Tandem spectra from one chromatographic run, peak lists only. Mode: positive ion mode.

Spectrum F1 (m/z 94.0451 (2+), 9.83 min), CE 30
62.0240|7
71.0292|100
71.5299|13
80.0345|25
82.0136|2
100.0247|3

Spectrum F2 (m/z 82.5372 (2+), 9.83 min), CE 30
62.0241|5
71.0292|100
71.5298|11
80.0344|21
100.0245|9

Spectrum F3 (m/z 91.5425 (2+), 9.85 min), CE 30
53.1968|92
63.5198|100

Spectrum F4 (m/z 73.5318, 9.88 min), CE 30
59.5214|8
62.0240|6
68.5265|3
71.0292|100
71.5297|8

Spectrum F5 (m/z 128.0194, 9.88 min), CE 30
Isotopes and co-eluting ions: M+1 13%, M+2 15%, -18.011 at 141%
52.2747|91
59.4386|91
60.0525|77
77.4399|100
104.3823|99

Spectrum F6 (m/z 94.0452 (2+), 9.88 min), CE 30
62.0243|4
71.0293|100
71.5297|14
80.0346|22
82.1727|2
97.1364|2
100.4960|3

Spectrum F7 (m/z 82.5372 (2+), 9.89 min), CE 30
62.0240|9
71.0292|100
71.5296|9
80.0345|25
80.5350|2
100.0245|8

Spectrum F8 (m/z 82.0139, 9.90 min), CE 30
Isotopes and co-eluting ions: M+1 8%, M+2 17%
62.0240|6
71.0292|100
80.0345|25

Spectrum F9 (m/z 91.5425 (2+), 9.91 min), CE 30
73.3754|100
87.9179|83
121.1102|91
131.3033|80
149.7310|93

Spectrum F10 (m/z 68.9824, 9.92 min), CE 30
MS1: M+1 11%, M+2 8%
61.5468|100

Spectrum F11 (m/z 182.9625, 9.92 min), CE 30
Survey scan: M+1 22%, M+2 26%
105.0036|2
116.9884|7
134.9989|48
144.9834|7
153.0095|33
154.9678|2
162.9939|100
172.9783|14

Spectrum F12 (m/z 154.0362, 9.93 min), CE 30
70.9799|6
84.0115|9
85.0148|4
88.9905|14
101.0251|5
102.0221|38
103.0255|23
107.0009|22
108.0045|4
112.0062|9
113.0099|9
120.0328|18
121.0365|11
125.0114|6
130.0167|78
131.0204|100
148.0273|19
149.0311|25

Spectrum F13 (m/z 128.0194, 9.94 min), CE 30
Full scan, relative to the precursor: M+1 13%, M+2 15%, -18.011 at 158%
65.1360|100
90.0891|86

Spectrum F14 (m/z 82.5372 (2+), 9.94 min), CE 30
62.0242|7
71.0293|100
71.5297|14
80.0345|27
80.5350|3
100.0242|8

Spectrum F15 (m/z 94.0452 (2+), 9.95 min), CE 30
62.0239|3
71.0292|100
71.5299|9
80.0344|31
80.5350|4
100.0246|3
113.4545|2

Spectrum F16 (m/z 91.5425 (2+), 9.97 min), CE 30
61.2825|100
79.5189|85
81.4923|85
87.3906|87
107.3176|99
119.3782|100
123.9854|87

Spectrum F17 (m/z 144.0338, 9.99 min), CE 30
51.6998|88
89.8315|94
95.4319|100
95.6950|87
98.0592|100

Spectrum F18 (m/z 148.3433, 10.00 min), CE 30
61.0483|5
72.0808|28
73.0842|100
74.0875|41
114.1192|30
131.1460|8

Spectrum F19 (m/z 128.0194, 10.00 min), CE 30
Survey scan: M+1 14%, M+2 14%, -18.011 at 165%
56.8939|100
58.8632|81
63.2143|86
124.7758|95

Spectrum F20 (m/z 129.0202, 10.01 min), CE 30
58.0655|14
72.0810|7
84.0809|27
112.1122|100

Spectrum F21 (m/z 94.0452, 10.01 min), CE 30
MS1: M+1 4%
54.3247|3
61.6921|4
63.5531|4
65.2614|3
71.0292|100
71.5298|6
80.0343|20

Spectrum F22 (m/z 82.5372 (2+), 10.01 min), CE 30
55.0547|3
56.0499|3
67.6946|2
71.0292|100
71.5298|9
80.0344|24
100.0243|5
129.9698|2

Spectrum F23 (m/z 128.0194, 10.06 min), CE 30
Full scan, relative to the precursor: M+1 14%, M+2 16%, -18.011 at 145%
72.0511|60
82.0651|100
124.0187|65

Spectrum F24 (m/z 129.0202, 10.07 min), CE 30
58.0655|15
72.0809|6
84.0809|27
112.1122|100

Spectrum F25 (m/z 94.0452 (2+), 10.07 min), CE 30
71.0291|100
71.5292|17
80.0344|13
110.2757|11
146.3593|11

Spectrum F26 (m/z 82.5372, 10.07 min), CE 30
55.0545|12
56.0498|6
71.0292|100
80.0344|9

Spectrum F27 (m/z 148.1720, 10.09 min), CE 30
72.0809|25
73.0841|100
79.8449|27
81.8508|29
108.6934|24
122.5348|27

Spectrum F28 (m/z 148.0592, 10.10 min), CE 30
55.0549|52
73.0842|100
84.0447|59
90.9746|48
148.0588|50

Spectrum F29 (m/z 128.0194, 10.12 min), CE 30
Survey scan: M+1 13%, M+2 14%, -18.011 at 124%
54.9606|46
82.0650|100
100.0763|56
103.1119|48
122.9941|60

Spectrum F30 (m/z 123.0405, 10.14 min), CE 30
67.0283|10
80.0498|100
96.0184|12
96.0443|16

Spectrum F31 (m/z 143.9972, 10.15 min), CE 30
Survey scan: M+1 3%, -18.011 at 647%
52.1318|50
66.9105|52
74.2157|64
75.4930|51
84.9597|100
115.1934|58
115.8923|51
119.3193|57

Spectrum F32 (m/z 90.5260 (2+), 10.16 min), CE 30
56.9652|100
58.4647|11
67.5101|24
83.0654|11
86.7612|11
88.0230|13
116.0745|12
120.3674|11
181.0999|13

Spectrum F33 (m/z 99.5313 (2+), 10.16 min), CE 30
58.0291|100
69.0338|64
82.0655|15

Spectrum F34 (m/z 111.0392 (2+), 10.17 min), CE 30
57.6190|48
91.3004|50
106.0044|100
106.5581|54
107.8563|53
116.0556|57
155.9450|54
170.3169|61

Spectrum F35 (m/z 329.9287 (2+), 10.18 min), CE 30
58.5856|5
80.2698|4
84.9601|6
87.8929|5
113.0512|4
143.3752|4
186.9231|9
204.9340|7
214.9179|19
232.9285|97
233.9312|15
250.9387|100
251.9415|8
355.5949|4
546.5292|4
628.1691|4

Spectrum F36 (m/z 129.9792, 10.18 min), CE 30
84.0447|6
84.9598|48
85.0842|4
88.9527|100
102.9706|6
106.9634|16
113.1156|26
124.9740|2

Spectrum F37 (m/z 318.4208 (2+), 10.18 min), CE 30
53.3006|6
55.1830|6
62.3053|6
91.3894|6
95.5116|7
125.7110|6
178.9985|6
188.9189|39
206.9294|100
214.0172|34
224.9395|98
232.9288|14
250.9401|8
336.8896|13
354.8981|15

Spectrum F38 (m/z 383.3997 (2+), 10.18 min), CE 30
69.5748|14
78.7691|13
83.4527|13
114.8102|13
119.5523|14
122.2528|14
147.8553|15
174.9942|14
213.0744|32
213.0996|100
250.9382|13
357.2122|13
620.8594|15

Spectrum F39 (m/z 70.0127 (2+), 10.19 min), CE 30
56.9651|100
58.5049|9
67.5101|36
76.5152|20

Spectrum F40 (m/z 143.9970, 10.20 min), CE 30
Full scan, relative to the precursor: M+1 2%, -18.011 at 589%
53.4058|71
57.1254|75
70.9062|61
84.2750|57
84.9595|100
115.2823|65

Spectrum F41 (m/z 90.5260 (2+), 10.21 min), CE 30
56.9652|100
67.5104|22
79.0183|18
112.8788|18
180.7563|19

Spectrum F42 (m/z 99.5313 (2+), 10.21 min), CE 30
58.0291|100
69.0335|54
82.0653|10

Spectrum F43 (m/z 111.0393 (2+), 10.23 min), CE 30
54.1323|20
68.0499|33
70.0654|37
87.9934|33
101.0253|36
101.5399|17
106.0043|100
140.3921|20
218.4267|41
218.4476|21

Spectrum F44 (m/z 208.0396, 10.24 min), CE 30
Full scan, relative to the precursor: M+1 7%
84.9595|100
117.0656|52

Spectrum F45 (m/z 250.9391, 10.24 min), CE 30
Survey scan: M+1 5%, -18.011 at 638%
84.9595|38
215.1364|39
217.0154|42
232.9286|100

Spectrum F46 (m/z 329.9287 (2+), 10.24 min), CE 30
57.9520|3
62.2089|3
62.2139|3
65.9489|3
75.8168|3
84.9600|7
186.9228|5
204.9340|16
212.9429|29
214.9181|11
222.9444|5
232.9287|100
233.9325|14
250.9390|98
251.9432|13
307.9212|3
312.8758|3
532.9628|3

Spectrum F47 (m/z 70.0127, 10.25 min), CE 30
56.9651|100
58.5049|7
67.5101|34

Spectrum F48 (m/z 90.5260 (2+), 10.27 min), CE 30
50.9608|24
56.9650|100
61.6757|25
71.6366|25
72.0811|52
80.6838|24
121.9529|24
134.1585|25
157.6431|32
163.1049|24

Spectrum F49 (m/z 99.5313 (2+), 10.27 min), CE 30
58.0291|100
69.0336|70
82.0653|20

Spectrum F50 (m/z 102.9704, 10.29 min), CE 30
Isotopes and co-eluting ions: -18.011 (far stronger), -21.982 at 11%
84.9601|100
84.9650|18
102.9699|18

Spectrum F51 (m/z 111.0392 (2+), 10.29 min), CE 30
53.8302|14
53.9924|19
70.0651|32
87.9936|34
101.0253|39
105.0036|24
106.0043|100
107.5286|15
119.0356|18
124.0159|22
202.2410|18

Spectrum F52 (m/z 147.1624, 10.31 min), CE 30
58.0655|3
59.0687|3
72.0809|100
73.0842|100
75.0918|5
85.0844|3
113.1155|40
119.8855|2
123.9648|3
130.1431|20

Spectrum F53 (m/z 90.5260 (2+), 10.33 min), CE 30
50.4117|21
56.9651|95
67.5102|35
72.0808|100
73.0831|22
77.4830|24
103.9257|19
123.2721|20
136.8076|24

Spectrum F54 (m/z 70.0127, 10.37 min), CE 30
56.9651|100
58.5049|10
67.5101|37

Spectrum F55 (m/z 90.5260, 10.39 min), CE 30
54.2070|12
56.9651|44
72.0811|100

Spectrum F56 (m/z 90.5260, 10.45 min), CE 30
58.6084|13
60.6414|12
69.5977|13
72.0809|100
79.9609|16
81.5855|13

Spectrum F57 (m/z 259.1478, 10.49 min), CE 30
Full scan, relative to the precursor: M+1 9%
54.7581|57
59.4420|58
70.2349|55
70.2981|56
84.9597|100
108.6946|55
132.1720|56
193.6183|60
199.8764|62
226.4149|71

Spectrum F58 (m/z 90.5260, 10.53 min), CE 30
72.0810|100
81.7869|12

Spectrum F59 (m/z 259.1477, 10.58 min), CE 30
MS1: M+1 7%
84.9598|100
98.4424|80
193.7776|58
207.8120|74
232.5009|63

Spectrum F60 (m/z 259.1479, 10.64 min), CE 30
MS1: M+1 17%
84.9595|100
86.0079|41
125.1651|42
217.8268|64
239.0387|42

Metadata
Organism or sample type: Arabidopsis thaliana
MS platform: Thermo Q Exactive HF hybrid Orbitrap
Method: HILIC amide, positive mode
Material: plant tissue
Study: Arabidopsis Nit1 knockout metabolomics
